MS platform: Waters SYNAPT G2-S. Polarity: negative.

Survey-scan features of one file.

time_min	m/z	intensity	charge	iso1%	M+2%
4.10	441.148	6.5e2	-	-	-
4.10	287.023	5.7e2	-	-	-
4.10	385.151	5.1e2	-	-	-
4.10	260.991	4.2e2	-	-	-
4.10	301.003	4.2e2	-	-	-
4.10	333.157	3.8e2	-	-	-
4.11	242.140	3.4e3	1	18	-
4.11	321.011	2.5e3	1	12	64
4.11	425.182	1.0e3	-	-	-
4.11	551.213	8.6e2	-	-	-
4.11	461.075	8.5e2	-	-	-
4.11	259.156	5.7e2	-	-	-
4.11	567.176	5.4e2	-	-	-
4.11	288.128	4.3e2	-	-	-
4.11	363.076	3.8e2	-	-	-
4.11	471.187	3.6e2	-	-	-
4.13	311.114	3.2e3	1	12	-
4.13	401.182	2.0e3	-	-	-
4.13	347.135	1.7e3	-	-	-
4.13	507.151	1.4e3	-	-	-
4.13	417.214	1.1e3	-	-	-
4.13	186.121	6.2e2	-	-	-
4.13	551.272	6.1e2	-	-	-
4.13	123.117	5.9e2	-	-	-
4.13	415.200	5.0e2	-	-	-
4.13	583.137	4.7e2	-	-	-
4.13	241.109	4.6e2	-	-	-
4.15	477.104	1.1e3	1	36	-
4.15	411.081	1.0e3	-	-	-
4.15	399.165	8.5e2	-	-	-
4.15	695.179	6.9e2	-	-	-
4.15	752.346	5.5e2	-	-	-
4.15	527.054	4.2e2	-	-	-
4.15	277.067	3.7e2	-	-	-
4.16	184.098	2.4e3	-	-	-
4.16	418.210	1.8e3	-	-	-
4.16	196.098	1.8e3	-	-	-
4.16	449.110	1.1e3	-	-	-
4.16	228.124	1.0e3	-	-	-
4.16	186.113	9.2e2	-	-	-
